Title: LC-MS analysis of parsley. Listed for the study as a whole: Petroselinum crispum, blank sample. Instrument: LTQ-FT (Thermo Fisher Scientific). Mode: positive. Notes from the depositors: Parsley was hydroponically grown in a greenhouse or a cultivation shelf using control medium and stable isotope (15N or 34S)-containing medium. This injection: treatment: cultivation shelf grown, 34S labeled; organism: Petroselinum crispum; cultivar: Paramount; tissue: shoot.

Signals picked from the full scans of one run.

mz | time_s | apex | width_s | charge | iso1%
484.2751 | 2548 | 1.4e5 | 18 | - | -
449.2376 | 2548 | 1.4e5 | 12 | - | -
370.2436 | 2548 | 1.1e5 | 12 | - | -
287.1852 | 2548 | 6.6e4 | 12 | - | -
467.2478 | 2548 | 3.2e4 | 33 | - | -
472.2771 | 2548 | 2.0e4 | 30 | - | -
513.2537 | 2552 | 1.2e5 | 28 | 1 | 29
480.2440 | 2552 | 8.1e4 | 42 | - | -
899.2075 | 2552 | 5.2e4 | 14 | - | -
445.2062 | 2552 | 4.8e4 | 47 | - | -
295.1019 | 2552 | 4.7e4 | 40 | - | -
373.2204 | 2552 | 2.8e4 | 15 | - | -
283.1545 | 2555 | 3.9e4 | 31 | - | -
498.1866 | 2555 | 3.1e4 | 17 | - | -
499.1847 | 2555 | 3.1e4 | 17 | - | -
606.2415 | 2555 | 2.6e4 | 13 | - | -
313.1632 | 2555 | 2.6e4 | 53 | - | -
694.2429 | 2559 | 4.6e4 | 14 | - | -
271.0599 | 2559 | 4.4e4 | 118 | - | -
610.5739 | 2559 | 2.4e4 | 36 | - | -
690.5490 | 2559 | 2.2e4 | 18 | - | -
640.7155 | 2562 | 1.3e5 | 18 | - | -
369.1176 | 2562 | 1.3e5 | 51 | 1 | 18
964.8230 | 2562 | 6.3e4 | 27 | - | -
451.1795 | 2562 | 5.3e4 | 17 | - | -
967.4152 | 2562 | 4.8e4 | 92 | - | -
959.6791 | 2562 | 4.5e4 | 166 | - | -
748.6437 | 2562 | 3.8e4 | 79 | - | -
480.4901 | 2562 | 2.7e4 | 59 | - | -
611.1614 | 2565 | 1.9e5 | 18 | - | -
411.1288 | 2565 | 1.3e5 | 18 | - | -
629.1477 | 2565 | 7.3e4 | 18 | - | -
750.2096 | 2565 | 5.0e4 | 57 | - | -
339.0917 | 2565 | 3.4e4 | 35 | - | -
760.2797 | 2565 | 2.8e4 | 37 | - | -
311.1276 | 2569 | 2.0e5 | 19 | - | -
393.1172 | 2569 | 6.8e4 | 21 | - | -
645.1116 | 2569 | 3.6e4 | 14 | - | -
560.7547 | 2569 | 3.0e4 | 28 | - | -
538.2279 | 2573 | 2.1e5 | 19 | 1 | 33
341.1383 | 2573 | 1.4e5 | 19 | - | -
861.4322 | 2573 | 1.4e5 | 44 | 1 | 36
699.2768 | 2573 | 9.4e4 | 15 | - | -
614.3122 | 2573 | 9.1e4 | 21 | - | -
323.1273 | 2573 | 8.6e4 | 19 | - | -
323.0745 | 2573 | 4.7e4 | 28 | - | -
377.1797 | 2573 | 4.5e4 | 15 | - | -
673.2222 | 2573 | 4.5e4 | 47 | - | -
586.1744 | 2573 | 4.5e4 | 19 | - | -
675.7540 | 2573 | 4.0e4 | 95 | - | -
677.0269 | 2573 | 3.7e4 | 154 | - | -
699.3713 | 2573 | 3.5e4 | 21 | - | -
441.2328 | 2576 | 1.1e5 | 17 | - | -
1212.4380 | 2576 | 7.5e4 | 15 | - | -
551.1405 | 2576 | 6.3e4 | 16 | - | -
1120.5947 | 2576 | 5.0e4 | 63 | - | -
519.2138 | 2576 | 4.4e4 | 63 | - | -
964.4679 | 2576 | 3.9e4 | 20 | - | -
516.9726 | 2576 | 2.9e4 | 179 | - | -
520.3371 | 2576 | 2.4e4 | 44 | - | -
653.2839 | 2581 | 7.6e4 | 33 | 1 | 34
307.1022 | 2581 | 7.3e4 | 33 | - | -
433.1700 | 2581 | 6.8e4 | 30 | - | -
778.2193 | 2581 | 4.3e4 | 17 | - | -
860.4125 | 2581 | 2.6e4 | 33 | - | -
651.2550 | 2581 | 2.6e4 | 33 | - | -
643.3170 | 2585 | 9.9e4 | 19 | - | -
488.1768 | 2585 | 6.8e4 | 28 | - | -
771.3978 | 2585 | 5.2e4 | 65 | - | -
585.2382 | 2590 | 7.1e4 | 33 | - | -
401.1800 | 2590 | 4.5e4 | 21 | - | -
499.2395 | 2590 | 3.7e4 | 29 | - | -
309.1913 | 2590 | 2.4e4 | 25 | - | -
370.1858 | 2595 | 1.1e5 | 16 | - | -
473.2019 | 2595 | 6.3e4 | 21 | - | -
511.1441 | 2595 | 4.4e4 | 21 | - | -
537.3279 | 2595 | 4.4e4 | 41 | - | -
785.2615 | 2595 | 2.6e4 | 20 | - | -
754.1805 | 2600 | 8.3e4 | 14 | - | -
727.2824 | 2600 | 4.9e4 | 29 | - | -
536.1326 | 2600 | 3.6e4 | 32 | - | -
415.1592 | 2606 | 1.5e5 | 32 | 1 | 24
475.2175 | 2606 | 1.5e5 | 42 | - | -
457.2426 | 2606 | 9.1e4 | 17 | - | -
412.2169 | 2606 | 4.7e4 | 66 | - | -
399.1635 | 2606 | 3.2e4 | 17 | - | -
339.1058 | 2609 | 9.6e4 | 21 | - | -
501.2319 | 2609 | 8.0e4 | 17 | - | -
467.2497 | 2609 | 7.8e4 | 21 | - | -
434.2006 | 2609 | 5.2e4 | 32 | - | -
395.0731 | 2609 | 4.9e4 | 26 | - | -
687.4128 | 2609 | 3.4e4 | 24 | - | -
511.2376 | 2609 | 2.7e4 | 32 | - | -
481.1363 | 2609 | 2.5e4 | 51 | - | -
425.3040 | 2609 | 2.1e4 | 35 | - | -
374.1441 | 2614 | 2.1e5 | 26 | 1 | 19
713.2274 | 2614 | 1.4e5 | 16 | - | -
571.2588 | 2614 | 8.9e4 | 16 | - | -
605.1706 | 2614 | 6.0e4 | 16 | - | -
349.1386 | 2614 | 3.5e4 | 16 | - | -
